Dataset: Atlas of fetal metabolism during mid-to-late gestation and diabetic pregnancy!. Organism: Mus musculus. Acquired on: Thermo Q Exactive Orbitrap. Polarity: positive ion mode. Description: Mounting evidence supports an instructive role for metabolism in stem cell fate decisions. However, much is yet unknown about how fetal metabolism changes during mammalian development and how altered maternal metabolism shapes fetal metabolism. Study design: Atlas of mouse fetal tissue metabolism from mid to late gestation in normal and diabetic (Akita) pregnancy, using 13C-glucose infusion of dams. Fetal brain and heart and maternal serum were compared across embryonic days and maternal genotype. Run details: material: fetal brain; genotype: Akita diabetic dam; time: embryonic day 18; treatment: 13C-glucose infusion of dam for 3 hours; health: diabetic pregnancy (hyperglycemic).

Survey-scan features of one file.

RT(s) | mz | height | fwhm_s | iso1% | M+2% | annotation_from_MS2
459 | 146.092 | 9.3e5 | 18 | - | - |
459 | 87.044 | 8.4e5 | 9 | - | - |
459 | 278.124 | 5.1e5 | 20 | 12 | - |
459 | 190.118 | 3.7e5 | 24 | - | - |
459 | 473.119 | 3.3e5 | 15 | - | - |
459 | 160.108 | 2.8e5 | 18 | - | - |
459 | 147.100 | 2.4e5 | 12 | - | - |
462 | 446.186 | 9.1e5 | 17 | 20 | - |
462 | 147.123 | 7.9e5 | 24 | - | - |
462 | 433.105 | 3.1e5 | 15 | - | - |
468 | 308.090 | 1.5e7 | 20 | 11 | 4 |
468 | 149.064 | 2.4e6 | 9 | - | - |
468 | 104.059 | 8.5e5 | 20 | - | - |
468 | 151.070 | 5.6e5 | 9 | - | - |
468 | 104.067 | 4.1e5 | 11 | - | - |
468 | 104.042 | 4.0e5 | 15 | - | - |
468 | 104.074 | 3.1e5 | 20 | - | - |
468 | 104.085 | 2.4e5 | 20 | - | - |
470 | 104.071 | 7.9e7 | 17 | 13 | 10 |
470 | 87.045 | 4.8e6 | 17 | 14 | 9 |
470 | 315.158 | 1.4e6 | 30 | 21 | 11 |
470 | 288.074 | 1.3e6 | 26 | 26 | 15 | C8H18NO8S+
470 | 190.071 | 5.0e5 | 20 | - | - |
470 | 294.094 | 4.8e5 | 23 | - | - |
470 | 152.074 | 3.2e5 | 11 | - | - |
470 | 105.068 | 3.0e5 | 17 | - | - |
470 | 207.134 | 2.6e5 | 14 | - | - |
473 | 216.063 | 7.7e6 | 20 | 5 | 1 |
473 | 86.061 | 3.6e6 | 23 | 13 | 10 |
473 | 315.143 | 7.7e5 | 17 | - | - |
473 | 491.156 | 7.5e5 | 24 | 20 | - |
473 | 104.060 | 7.4e5 | 17 | - | - |
473 | 104.083 | 6.7e5 | 17 | 14 | 13 |
473 | 184.093 | 4.0e5 | 24 | - | - |
473 | 184.054 | 3.9e5 | 27 | - | - |
473 | 104.043 | 3.7e5 | 27 | - | - |
473 | 124.999 | 2.4e5 | 11 | - | - |
476 | 184.064 | 3.1e6 | 15 | - | - |
476 | 184.081 | 2.3e6 | 24 | - | - |
476 | 184.140 | 2.1e6 | 24 | 6 | - |
476 | 399.129 | 1.7e6 | 21 | 13 | - |
476 | 106.050 | 1.4e6 | 24 | 10 | - |
476 | 184.062 | 1.1e6 | 15 | - | - |
476 | 76.040 | 9.4e5 | 12 | - | - |
476 | 184.004 | 6.9e5 | 27 | 22 | - |
476 | 98.984 | 3.2e5 | 12 | - | - |
476 | 198.052 | 2.8e5 | 20 | - | - |
479 | 184.073 | 4.1e8 | 24 | 6 | 1 | C5H15NO4P+
479 | 367.139 | 3.4e7 | 15 | 11 | 2 | C10H29N2O8P2+
479 | 148.060 | 2.6e7 | 21 | - | - | glutamic acid, C5H9NO4 [M+H]+
479 | 150.067 | 7.8e6 | 21 | - | - |
479 | 149.064 | 7.3e6 | 21 | - | - |
479 | 185.071 | 1.4e6 | 15 | - | - |
479 | 152.074 | 6.2e5 | 15 | 12 | - |
479 | 309.087 | 2.7e5 | 15 | - | - |
482 | 184.065 | 3.2e6 | 24 | - | - |
482 | 184.008 | 3.0e6 | 15 | 4 | - |
482 | 184.098 | 2.6e6 | 18 | 8 | - |
482 | 184.082 | 2.3e6 | 12 | - | - |
482 | 151.070 | 1.8e6 | 21 | - | - |
482 | 184.104 | 1.3e6 | 21 | - | - |
482 | 395.161 | 9.3e5 | 28 | 16 | 6 |
482 | 184.085 | 9.2e5 | 25 | - | - |
482 | 184.109 | 9.0e5 | 15 | - | - |
482 | 125.000 | 3.6e5 | 18 | - | - |
482 | 102.055 | 3.0e5 | 18 | - | - |
485 | 106.078 | 2.1e6 | 13 | - | - |
485 | 427.106 | 5.9e5 | 21 | 15 | - |
485 | 359.168 | 5.6e5 | 19 | 18 | - |
485 | 184.087 | 4.2e5 | 30 | - | - |
488 | 399.144 | 2.9e6 | 28 | 17 | 4 | S-adenosyl-L-methionine, C15H22N6O5S [M+H]+
488 | 105.074 | 2.5e6 | 16 | - | - |
488 | 184.048 | 2.3e6 | 13 | - | - |
488 | 184.090 | 3.4e5 | 28 | - | - |
488 | 301.127 | 2.3e5 | 19 | - | - |
491 | 176.055 | 1.8e7 | 19 | 7 | 1 |
491 | 176.103 | 9.1e6 | 22 | 10 | 2 |
491 | 134.045 | 6.2e6 | 16 | 17 | 10 |
491 | 118.061 | 2.4e6 | 19 | 5 | - |
491 | 158.045 | 2.2e6 | 22 | 7 | - |
491 | 159.076 | 1.3e6 | 25 | 10 | - | C6H11N2O3+
491 | 162.076 | 9.0e5 | 19 | 9 | 45 |
491 | 206.055 | 6.3e5 | 31 | - | - |
491 | 381.103 | 3.2e5 | 16 | - | - |
491 | 198.037 | 2.9e5 | 22 | - | - |
495 | 262.050 | 2.8e6 | 46 | 3 | 3 |
498 | 378.070 | 2.4e5 | 15 | - | - |
501 | 489.114 | 5.9e6 | 19 | 15 | 3 | Citicoline, C14H26N4O11P2 [M+H]+
501 | 173.021 | 1.7e6 | 19 | 12 | 7 |
501 | 245.061 | 1.1e6 | 19 | 16 | - |
501 | 176.031 | 3.4e5 | 22 | - | - |
501 | 356.087 | 2.5e5 | 22 | 21 | - |
510 | 325.043 | 7.4e5 | 19 | 11 | - |
513 | 428.036 | 7.0e6 | 19 | 12 | 3 |
513 | 608.088 | 1.4e6 | 19 | 23 | 11 |
513 | 192.032 | 1.1e6 | 22 | 15 | 7 |
513 | 231.097 | 7.5e5 | 19 | 11 | - |
513 | 625.115 | 6.1e5 | 19 | 23 | 9 |
513 | 204.086 | 4.2e5 | 15 | 13 | - |
513 | 212.043 | 2.6e5 | 19 | - | - |
